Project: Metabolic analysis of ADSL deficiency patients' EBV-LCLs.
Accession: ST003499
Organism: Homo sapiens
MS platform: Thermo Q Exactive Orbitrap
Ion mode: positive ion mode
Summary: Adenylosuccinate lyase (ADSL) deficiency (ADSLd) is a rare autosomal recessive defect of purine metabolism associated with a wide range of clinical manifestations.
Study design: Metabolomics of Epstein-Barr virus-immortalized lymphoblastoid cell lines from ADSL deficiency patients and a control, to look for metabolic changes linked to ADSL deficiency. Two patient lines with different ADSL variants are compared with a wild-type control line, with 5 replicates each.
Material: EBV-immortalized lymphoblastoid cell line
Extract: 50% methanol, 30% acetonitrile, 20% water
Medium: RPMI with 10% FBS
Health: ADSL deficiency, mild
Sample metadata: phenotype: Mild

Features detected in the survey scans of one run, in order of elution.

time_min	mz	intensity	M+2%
6.95	126.055	4.8e5	-
6.95	261.121	4.6e5	-
6.95	146.081	2.8e5	-
6.95	135.102	1.8e5	-
6.95	191.093	1.4e5	-
6.95	163.054	1.0e5	-
6.95	101.074	1.0e5	-
6.95	160.108	1.0e5	-
6.95	174.992	8.0e4	-
6.95	159.076	7.8e4	-
6.95	140.070	7.6e4	-
6.97	406.203	1.1e5	-
6.97	244.079	1.0e5	-
6.97	200.201	1.0e5	-
6.97	200.128	9.7e4	-
6.97	540.446	9.4e4	-
6.97	111.044	8.7e4	-
6.97	184.133	8.2e4	-
6.99	186.222	7.6e4	-
7.01	139.050	1.5e5	-
7.01	198.185	1.4e5	-
7.01	254.139	1.2e5	-
7.01	184.097	1.1e5	-
7.01	225.123	8.7e4	-
7.01	173.117	7.9e4	-
7.01	174.149	7.7e4	-
7.01	84.057	7.4e4	-
7.03	212.085	1.7e5	-
7.03	246.134	9.3e4	-
7.03	112.051	8.4e4	-
7.03	224.186	8.3e4	-
7.03	133.076	8.0e4	-
7.03	124.076	7.6e4	-
7.03	212.109	7.4e4	-
7.06	286.201	9.3e4	-
7.08	98.984	2.5e5	-
7.08	242.158	1.0e5	-
7.08	142.117	9.4e4	-
7.08	309.204	7.7e4	-
7.08	212.062	7.2e4	-
